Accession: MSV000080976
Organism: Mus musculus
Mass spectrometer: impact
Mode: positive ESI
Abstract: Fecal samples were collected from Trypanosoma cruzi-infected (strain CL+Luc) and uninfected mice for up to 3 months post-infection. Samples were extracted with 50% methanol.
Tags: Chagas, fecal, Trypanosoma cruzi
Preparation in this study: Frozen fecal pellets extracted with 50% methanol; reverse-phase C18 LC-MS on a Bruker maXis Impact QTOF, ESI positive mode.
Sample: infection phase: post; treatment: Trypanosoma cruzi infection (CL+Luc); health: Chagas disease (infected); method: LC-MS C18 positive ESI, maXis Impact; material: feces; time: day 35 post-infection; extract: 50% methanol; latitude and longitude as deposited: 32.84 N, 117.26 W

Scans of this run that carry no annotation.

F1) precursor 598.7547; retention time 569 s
595.3981	325
593.3840	507
564.3784	326
563.3777	773
535.3449	415
505.3380	866
482.3211	342
477.3055	387
453.2961	492
447.2946	999
438.2926	333
419.2631	507
409.2693	361
395.2547	466
389.2571	970
371.2434	354
361.2253	472
331.2109	405
313.2033	415
175.1356	522
117.0963	829
99.0861	385

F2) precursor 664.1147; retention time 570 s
664.1149	999
621.4208	59
609.3837	44
563.3763	82
549.3621	49
548.3585	53
505.3334	88
461.2966	67
447.2949	122
433.2798	48
432.2743	67
403.2518	53
389.2541	88
380.2505	48
374.2326	44
233.1772	71
175.1374	88
157.1273	71
133.0903	69
117.0965	116
115.0808	61
99.0858	47

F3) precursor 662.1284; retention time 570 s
658.7717	327
621.4202	588
609.3840	380
563.3788	635
551.3375	297
505.3351	582
491.3204	292
490.3140	292
461.2924	350
447.2951	896
435.2598	400
389.2546	889
377.2183	369
313.2032	302
233.1769	403
177.1172	294
175.1371	734
157.1266	373
151.0892	317
117.0961	999
115.0804	386
99.0852	373

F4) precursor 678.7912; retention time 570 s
678.7911	999
675.9509	68
675.4523	62
653.4092	82
621.4210	128
563.3791	104
541.3490	57
512.3275	67
505.3336	128
483.3079	61
454.2863	83
447.2943	163
425.2651	83
421.2433	56
409.2697	58
396.2437	57
389.2546	145
313.2023	66
186.1283	53
175.1371	91
117.0963	155
99.0858	54

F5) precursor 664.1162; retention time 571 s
664.1140	999
621.4191	70
609.3812	47
563.3784	95
519.3354	46
505.3374	121
490.3138	66
461.2966	62
447.2946	125
435.2577	46
432.2729	61
403.2535	48
389.2534	107
380.2488	51
377.2176	58
374.2318	52
371.2426	48
313.2028	56
175.1367	84
157.1268	48
117.0955	98
99.0852	49

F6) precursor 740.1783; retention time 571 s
737.4908	564
737.1581	698
736.8185	739
736.4808	625
725.4702	337
709.4722	329
637.4156	303
505.3301	383
447.2867	330
419.2614	297
405.2486	308
389.2474	390
233.1798	507
177.1169	490
175.1369	999
157.1263	490
133.0906	599
117.0959	965
115.0795	408
99.0859	473
89.0658	411
87.0500	364

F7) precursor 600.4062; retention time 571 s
600.4066	999
593.3919	35
563.3788	44
535.3453	31
511.3370	25
506.3382	23
505.3380	64
453.2982	38
447.2948	80
438.2921	26
433.2838	23
424.2767	30
419.2629	29
389.2518	65
380.2495	23
371.2426	27
366.2350	28
313.2021	32
157.1262	23
117.0948	45
115.0794	31
99.0841	22

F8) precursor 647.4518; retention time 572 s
644.4356	721
644.0978	351
623.3962	436
621.4174	574
563.3777	631
505.3358	802
497.3207	372
447.2953	831
439.2825	400
419.2659	339
410.2609	384
391.2311	490
389.2549	756
313.2002	439
233.1797	552
175.1368	710
157.1274	467
133.0905	416
117.0963	999
115.0795	421
99.0862	424
87.0496	395

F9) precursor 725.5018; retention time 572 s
723.1482	294
722.8167	476
722.4834	999
722.1472	722
709.4683	256
695.4547	364
651.4266	305
565.3582	247
507.3171	254
477.3041	241
439.2826	273
435.2577	239
405.2482	239
233.1786	499
175.1379	744
157.1269	544
133.0908	702
117.0967	888
115.0804	322
99.0857	526
89.0651	284
87.0498	282

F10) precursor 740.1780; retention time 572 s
737.4939	383
737.1533	559
736.8179	999
736.4887	720
651.4286	201
621.4202	190
607.4023	263
563.3725	265
549.3539	251
505.3305	242
447.2921	290
389.2525	235
233.1780	388
177.1162	273
175.1373	610
157.1262	385
133.0908	423
117.0957	835
115.0802	353
99.0853	408
89.0652	271
87.0501	301

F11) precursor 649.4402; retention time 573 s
649.4382	999
623.4020	69
621.4185	97
565.3580	47
563.3781	93
505.3380	113
497.3223	60
468.3066	54
449.2752	63
447.2944	136
439.2810	61
438.2915	46
410.2592	52
409.2673	54
405.2499	45
391.2328	56
389.2528	117
313.2024	45
186.1294	43
175.1382	56
117.0960	119
99.0855	58

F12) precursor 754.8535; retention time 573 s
752.1700	216
751.8319	559
751.4943	999
751.1614	973
737.5062	393
679.4632	465
621.4198	352
563.3768	431
505.3367	381
447.2942	505
438.2884	231
409.2731	248
389.2520	447
233.1797	456
186.1279	227
175.1362	729
157.1267	348
133.0914	324
117.0964	913
115.0801	318
99.0856	510
87.0498	309

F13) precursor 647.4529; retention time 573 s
644.0931	408
623.3980	443
621.4182	662
565.3585	447
563.3751	632
507.3152	343
505.3357	829
497.3241	323
468.3012	348
449.2743	409
447.2951	999
439.2784	405
391.2338	469
389.2527	843
313.2010	353
233.1791	393
186.1283	328
175.1369	578
157.1252	348
117.0961	923
115.0801	390
99.0857	315

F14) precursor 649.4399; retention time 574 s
649.4384	999
623.3986	56
621.4200	95
565.3547	51
563.3785	86
507.3143	45
505.3345	112
497.3233	66
468.3021	64
449.2733	60
447.2936	139
439.2842	60
410.2626	63
409.2719	58
391.2302	49
389.2544	133
381.2403	57
380.2481	57
371.2438	48
331.2116	45
175.1358	64
117.0958	105

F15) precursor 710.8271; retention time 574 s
708.4670	303
708.1389	533
707.8060	999
707.4739	662
695.4543	314
637.4174	250
623.4005	242
535.3433	259
447.2902	241
419.2663	341
405.2475	310
391.2316	284
377.2163	291
233.1783	398
177.1160	260
175.1366	576
157.1265	503
133.0907	500
117.0959	827
115.0812	449
99.0863	397
87.0492	282

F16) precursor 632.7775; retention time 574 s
629.7590	378
629.4162	308
621.4174	522
579.3719	342
563.3765	535
505.3338	715
475.3087	388
463.2912	348
447.2952	833
446.2864	308
417.2683	426
405.2500	560
389.2552	690
388.2464	367
347.2035	344
233.1774	304
175.1369	685
157.1255	379
133.0906	372
117.0959	999
115.0802	361
87.0501	355

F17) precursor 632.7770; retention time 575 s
621.4173	684
579.3702	313
563.3765	671
521.3318	359
505.3362	743
475.3109	377
463.2931	430
447.2921	998
446.2845	409
433.2770	328
409.2697	342
405.2466	511
389.2518	817
388.2484	273
331.2138	371
233.1798	408
175.1369	724
157.1267	290
133.0916	276
117.0956	999
115.0802	358
99.0854	298

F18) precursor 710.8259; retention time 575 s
708.1444	422
707.8074	935
707.4694	765
695.4590	321
651.4301	399
637.4142	340
535.3481	331
505.3297	325
449.2747	375
447.2935	338
419.2625	320
405.2473	308
233.1789	467
177.1168	447
175.1363	941
157.1269	598
133.0912	501
117.0961	999
115.0803	445
99.0857	514
89.0652	443
87.0492	409

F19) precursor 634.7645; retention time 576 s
634.7639	999
632.1654	50
631.9174	55
631.6649	86
621.4232	92
579.3722	49
563.3770	91
505.3354	122
504.3301	51
475.3087	52
463.2867	51
447.2951	126
446.2895	54
417.2661	79
409.2686	46
405.2509	67
389.2527	114
388.2491	48
233.1779	46
175.1374	71
133.0898	48
117.0960	87

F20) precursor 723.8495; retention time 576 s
722.1449	646
721.8108	999
721.4767	777
698.1359	148
683.4210	176
679.4600	266
621.4175	257
563.3737	287
527.3328	153
505.3332	308
447.2956	282
440.2716	161
393.2106	188
389.2524	230
233.1783	240
175.1375	361
157.1267	270
133.0901	206
117.0957	500
115.0806	206
99.0854	188
87.0502	158

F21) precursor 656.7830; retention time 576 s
635.0955	271
634.7645	408
634.4276	884
634.0944	999
621.4142	524
563.3769	542
505.3354	630
490.3185	235
447.2935	715
389.2536	578
371.2446	249
331.2114	231
313.2014	255
291.2190	208
233.1781	423
186.1281	303
175.1363	543
157.1271	308
133.0914	257
117.0958	747
115.0809	310
99.0845	372

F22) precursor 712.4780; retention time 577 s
712.4781	999
709.4703	33
679.4589	46
621.4141	40
593.3844	31
563.3737	44
549.3585	28
505.3308	58
491.3222	28
477.3058	28
447.2921	56
433.2766	30
389.2492	43
349.1876	28
233.1789	29
175.1369	57
157.1262	38
133.0903	59
117.0955	71
115.0802	29
99.0852	49
89.0648	37

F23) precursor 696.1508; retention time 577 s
693.4670	614
693.1320	993
692.7934	999
651.4278	342
637.4142	329
505.3359	331
477.3047	338
449.2711	343
447.2920	342
419.2613	342
405.2492	339
361.2229	314
233.1791	381
177.1160	317
175.1366	709
157.1271	493
133.0912	485
117.0955	813
115.0801	400
99.0860	358
89.0642	378
87.0499	362

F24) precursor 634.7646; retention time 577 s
634.7637	999
631.9135	41
631.6616	50
621.4210	72
563.3771	86
505.3351	102
504.3275	44
475.3092	59
463.2899	50
447.2957	133
446.2885	70
438.2915	49
417.2689	53
409.2685	46
405.2484	53
389.2522	112
388.2466	45
380.2498	47
371.2412	45
313.2027	46
175.1377	73
117.0956	94

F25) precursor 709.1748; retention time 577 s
707.4709	810
707.1345	999
706.7990	772
697.4376	180
679.4572	296
621.4151	336
563.3722	323
505.3314	354
491.3238	169
447.2899	418
418.2569	235
407.2254	165
389.2474	245
233.1789	297
177.1166	187
175.1373	469
157.1273	324
133.0910	353
117.0962	646
115.0803	241
99.0855	244
87.0501	202

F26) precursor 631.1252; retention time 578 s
629.0842	326
621.4199	720
579.3714	377
563.3792	709
505.3353	884
504.3278	342
475.3114	342
463.2897	432
448.3007	293
447.2955	999
446.2882	303
438.2917	327
417.2707	307
409.2710	338
405.2494	416
389.2538	755
388.2450	307
347.2076	331
331.2124	300
313.1996	355
175.1365	527
117.0957	591

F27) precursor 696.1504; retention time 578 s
693.4637	342
693.1270	473
692.7982	612
679.4569	365
651.4302	309
637.4131	315
593.3862	387
563.3777	326
505.3348	528
477.3050	322
447.2942	425
389.2532	358
233.1781	498
177.1177	328
175.1374	910
157.1267	511
133.0900	428
117.0959	999
115.0801	370
99.0850	450
89.0653	338
87.0496	304

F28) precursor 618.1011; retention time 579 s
593.3909	485
563.3777	746
535.3451	378
506.3380	309
505.3368	901
482.8191	369
482.3157	387
477.3035	560
453.2973	528
448.2996	391
447.2940	999
424.2734	346
419.2618	483
395.2531	381
389.2514	939
361.2209	335
313.2023	391
233.1794	316
175.1377	445
157.1266	351
117.0962	795
115.0809	304

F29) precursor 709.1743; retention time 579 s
707.4691	750
707.1346	999
706.7997	939
697.4355	233
683.1259	178
679.4606	355
621.4171	358
563.3707	426
534.3416	187
505.3309	460
476.2973	225
447.2906	519
418.2566	168
389.2502	341
380.2474	164
349.1842	195
233.1797	210
175.1367	477
157.1271	275
133.0904	270
117.0956	618
99.0856	195

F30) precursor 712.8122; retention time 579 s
712.8135	999
697.4365	57
679.4600	91
639.3911	42
622.4207	41
621.4138	89
563.3712	107
534.3402	50
505.3307	136
476.2978	62
447.2905	126
418.2593	49
389.2495	110
349.1871	57
331.2043	41
233.1793	42
175.1365	72
157.1271	57
133.0898	56
117.0966	98
115.0806	47
99.0862	46

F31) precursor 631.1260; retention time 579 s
629.4207	436
629.0849	512
628.7500	608
621.4196	539
579.3682	330
563.3803	848
521.3312	442
505.3385	947
504.3278	315
463.2904	367
447.2950	999
446.2904	444
417.2662	395
409.2684	424
405.2471	615
389.2517	913
380.2492	350
331.2116	331
313.2017	349
233.1793	401
175.1373	666
117.0961	858

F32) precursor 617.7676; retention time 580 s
593.3881	578
563.3776	537
535.3466	506
505.3352	879
482.3159	317
477.3054	490
453.7958	313
453.2939	580
448.2964	295
447.2949	972
424.2751	306
419.2648	559
409.2685	335
395.2522	472
389.2531	999
361.2225	416
331.2098	323
313.1993	312
233.1774	305
175.1372	716
117.0958	770
99.0852	293

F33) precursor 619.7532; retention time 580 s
619.7535	999
593.3907	37
563.3771	53
535.3424	26
505.3368	55
482.3153	31
477.3033	35
453.2982	33
447.2949	84
438.2934	27
424.2754	35
419.2635	48
409.2695	26
395.2543	22
389.2535	68
371.2441	25
361.2205	28
331.2119	29
313.2018	29
233.1776	21
175.1376	37
117.0964	65

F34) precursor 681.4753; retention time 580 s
679.4501	952
679.1958	707
678.9458	438
678.7832	515
678.4548	569
678.1202	662
651.4315	378
621.4166	459
563.3770	513
505.3351	425
477.3067	367
463.2913	377
447.2928	581
419.2646	521
389.2532	557
233.1786	420
175.1369	619
157.1270	517
133.0908	458
117.0963	999
115.0799	382
87.0492	334

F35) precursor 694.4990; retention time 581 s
692.7937	992
692.4590	999
692.1243	822
679.4615	400
653.4072	306
621.4210	443
563.3776	379
512.3280	265
505.3374	462
483.3083	277
454.2855	307
447.2937	533
425.2613	249
421.2437	248
389.2533	495
233.1795	317
175.1373	569
157.1265	294
117.0959	681
115.0804	291
99.0855	232
87.0502	252

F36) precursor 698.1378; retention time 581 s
698.1379	999
679.4607	75
653.4056	45
621.4195	80
563.3787	73
512.3275	56
505.3347	93
483.3065	58
454.2851	47
447.2945	104
425.2634	45
409.2703	45
396.2436	43
389.2524	89
380.2484	42
363.2029	48
233.1784	43
186.1277	46
175.1368	80
157.1259	55
133.0899	51
117.0959	110

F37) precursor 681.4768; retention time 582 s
679.4573	829
679.1969	328
678.7886	318
678.4562	625
678.1224	448
667.4288	393
621.4168	512
563.3800	538
505.3367	665
491.3233	322
461.2939	395
447.2950	710
435.2596	358
432.2744	367
403.2509	311
389.2540	572
233.1784	536
175.1369	810
157.1264	479
133.0904	542
117.0960	999
99.0858	436

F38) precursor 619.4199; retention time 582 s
619.4196	999
593.3900	42
563.3807	48
535.3459	36
505.3365	53
482.3134	21
477.3058	40
453.2954	36
447.2943	73
438.2887	23
424.2754	31
419.2656	39
409.2686	20
395.2544	26
389.2535	61
366.2336	23
361.2248	23
331.2130	23
313.2003	31
175.1378	42
157.1271	20
117.0956	50

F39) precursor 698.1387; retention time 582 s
698.1373	999
679.4636	89
653.4080	55
621.4193	105
570.3696	51
563.3784	92
541.3495	68
512.3307	56
505.3376	117
483.3088	68
454.2856	68
447.2950	123
438.2914	45
425.2652	58
421.2436	47
409.2704	51
396.2441	64
389.2530	96
363.1990	55
175.1368	82
133.0906	46
117.0959	100

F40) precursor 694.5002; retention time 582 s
692.7944	642
692.4605	999
692.1262	786
679.4606	280
653.4090	216
621.4190	319
563.3774	381
541.3481	170
512.3264	167
505.3368	366
483.3055	243
454.2843	189
447.2965	380
425.2644	191
389.2537	326
363.2015	181
233.1795	178
175.1375	338
157.1267	205
133.0907	184
117.0963	539
99.0858	193

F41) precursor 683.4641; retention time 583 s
683.4621	999
680.4662	41
679.4601	70
667.4245	41
621.4194	62
563.3794	68
519.3336	40
505.3377	82
490.3152	46
461.2939	58
447.2942	98
435.2582	40
432.2733	49
403.2502	38
389.2528	86
377.2158	39
313.2011	45
233.1798	45
175.1374	64
157.1268	40
133.0907	63
117.0958	90

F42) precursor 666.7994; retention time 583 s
664.1099	391
663.7802	640
663.7036	384
663.4456	971
623.3981	397
621.4224	623
579.3744	354
563.3757	433
535.3442	351
505.3354	538
477.3041	372
447.2928	660
419.2625	562
389.2532	544
233.1783	385
175.1371	666
157.1255	389
133.0907	478
117.0957	999
115.0801	365
99.0864	448
87.0495	441

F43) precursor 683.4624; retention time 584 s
683.4611	999
679.4605	79
667.4252	58
621.4180	85
563.3765	84
548.3564	50
519.3319	53
505.3354	94
493.3005	41
490.3131	65
461.2927	62
447.2943	118
438.2903	50
432.2721	57
409.2687	42
403.2499	64
389.2530	100
377.2180	47
175.1370	76
133.0906	50
117.0958	97
99.0859	41

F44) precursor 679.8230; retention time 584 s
678.1183	708
677.7849	999
677.4496	978
667.4246	279
621.4189	452
563.3782	471
519.3347	290
505.3366	549
461.2949	341
447.2960	510
438.2908	248
435.2595	241
432.2703	299
409.2699	268
389.2555	493
377.2166	284
313.2010	276
233.1793	356
175.1372	450
133.0908	289
117.0961	641
115.0808	258

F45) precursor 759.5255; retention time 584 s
756.5007	664
756.1697	533
755.8306	445
737.5029	447
679.4617	454
563.3787	404
525.3528	402
505.3354	456
496.3320	376
467.3098	432
447.2940	488
438.2894	460
409.2691	463
389.2518	370
233.1778	387
175.1373	905
157.1268	407
133.0910	408
117.0960	999
115.0802	440
99.0863	440
87.0498	373

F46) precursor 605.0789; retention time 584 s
605.0776	999
603.4112	33
563.3765	36
549.3652	34
505.3367	45
491.3198	35
489.3221	29
460.3041	37
447.2948	71
438.2926	22
433.2790	37
409.2686	19
402.2622	36
389.2528	59
380.2475	23
375.2358	35
373.2410	30
371.2423	27
331.2121	19
313.2029	28
175.1372	21
117.0961	41

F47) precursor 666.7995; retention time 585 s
663.7777	315
663.4460	762
623.4005	341
621.4177	571
565.3549	348
563.3777	482
507.3186	305
505.3357	737
497.3221	382
449.2743	433
447.2953	827
439.2813	414
391.2320	384
389.2530	682
313.2021	320
233.1786	352
175.1369	623
157.1266	403
133.0905	354
117.0957	999
115.0803	351
99.0861	394

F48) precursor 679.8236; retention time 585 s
678.1177	678
677.7840	999
677.4478	895
667.4255	214
621.4198	305
563.3790	320
551.3415	159
519.3325	161
505.3360	368
493.2984	167
490.3124	199
461.2948	213
447.2935	422
438.2902	161
432.2722	182
403.2514	180
389.2528	370
377.2180	161
233.1786	181
175.1370	318
133.0909	174
117.0956	345

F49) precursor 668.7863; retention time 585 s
668.7859	999
623.4003	47
621.4172	73
563.3784	76
505.3363	98
497.3221	53
468.3019	72
447.2937	108
439.2811	58
438.2890	54
433.2780	42
410.2623	50
409.2707	51
391.2327	50
389.2524	84
381.2388	48
380.2482	45
371.2440	40
175.1372	74
157.1261	48
133.0909	40
117.0956	101

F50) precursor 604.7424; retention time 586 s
604.7429	999
563.3784	39
549.3617	37
518.3428	25
505.3358	59
491.3214	35
489.3239	19
460.8033	17
460.3017	27
447.2953	68
433.2802	40
431.2798	38
409.2672	22
402.2614	24
389.2520	48
375.2376	35
371.2426	21
331.2135	26
313.2004	22
186.1275	16
175.1379	25
117.0961	32

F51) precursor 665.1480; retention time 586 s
663.4464	999
663.1990	549
663.1078	683
662.9484	339
662.7697	580
623.3992	384
621.4208	541
565.3568	311
563.3778	582
505.3348	592
497.3209	319
468.3010	371
449.2760	439
447.2941	694
439.2812	373
438.2887	297
409.2700	298
391.2318	410
389.2527	582
175.1363	511
157.1263	347
117.0957	710

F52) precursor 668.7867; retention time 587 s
668.7863	999
623.4003	58
621.4194	94
565.3587	47
563.3787	92
507.3170	48
505.3354	107
497.3226	75
468.3002	55
449.2745	51
447.2957	139
439.2821	72
438.2885	66
410.2608	72
409.2690	62
391.2326	58
389.2536	116
381.2389	54
380.2483	46
331.2107	45
175.1377	72
117.0963	105

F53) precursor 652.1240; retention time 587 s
649.4368	324
649.1028	436
637.4152	397
621.4233	610
579.3772	306
563.3770	512
521.3339	305
505.3350	646
463.2892	416
447.2937	859
446.2878	467
405.2499	406
389.2533	558
380.2500	304
347.2081	319
331.2113	302
313.2012	321
233.1785	418
175.1370	720
157.1269	434
117.0958	999
99.0865	368

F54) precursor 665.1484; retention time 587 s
663.4446	971
663.2002	496
663.1086	999
662.9477	332
662.7738	861
623.3994	398
621.4209	555
563.3768	488
507.3171	315
505.3374	583
497.3225	304
468.3011	384
449.2745	373
447.2957	772
439.2826	428
410.2601	405
409.2683	321
391.2318	389
389.2527	584
175.1375	593
157.1266	305
117.0957	692

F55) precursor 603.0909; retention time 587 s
563.3798	515
549.3611	648
518.3491	289
505.3381	716
491.3186	467
489.3286	359
460.8025	318
460.3080	305
447.2951	999
438.2867	319
433.2788	554
431.2805	464
409.2682	386
402.2612	391
389.2522	941
375.2365	509
373.2388	346
371.2418	305
331.2106	316
313.2031	283
175.1364	313
117.0955	478

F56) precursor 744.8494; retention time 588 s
742.4947	273
742.1664	370
741.8246	602
741.4897	998
741.1554	618
737.5022	360
679.4613	354
621.4214	435
563.3758	367
505.3331	539
447.2886	412
389.2523	267
233.1788	412
177.1158	379
175.1373	723
157.1277	451
133.0907	563
117.0959	999
115.0802	415
99.0858	424
89.0652	275
87.0501	331

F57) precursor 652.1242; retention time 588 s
637.4139	527
621.4178	660
579.3708	313
563.3770	788
521.3341	371
505.3364	825
475.3069	364
463.2889	411
447.2953	999
446.2871	349
417.2663	312
409.2687	324
405.2481	424
389.2527	720
347.2070	311
233.1782	370
175.1356	615
157.1261	333
133.0905	370
117.0957	864
115.0804	310
99.0854	316

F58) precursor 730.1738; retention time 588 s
727.4821	499
727.1534	792
726.8157	919
726.4792	647
651.4258	318
621.4199	354
535.3472	281
505.3310	427
463.2888	265
461.2933	280
447.2941	348
419.2647	259
389.2527	295
233.1800	478
177.1185	328
175.1370	676
157.1272	626
133.0903	629
117.0954	999
115.0808	485
99.0862	462
87.0494	306

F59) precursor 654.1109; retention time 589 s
654.1108	999
652.4446	59
652.1964	50
651.9404	47
637.4149	58
621.4213	96
563.3776	78
505.3377	102
504.3279	48
475.3080	58
463.2885	50
447.2950	129
446.2882	59
438.2899	54
417.2668	68
409.2696	64
405.2475	58
389.2533	97
388.2462	50
347.2065	47
175.1364	64
117.0959	86

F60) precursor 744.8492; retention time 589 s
741.8271	648
741.4885	979
741.1581	851
737.4988	389
679.4614	554
625.3773	317
621.4185	536
563.3759	457
505.3342	482
498.3139	321
469.2935	353
447.2921	561
440.2692	346
393.2122	400
389.2529	488
233.1797	338
175.1372	875
157.1266	448
133.0912	489
117.0961	999
115.0806	408
99.0857	511
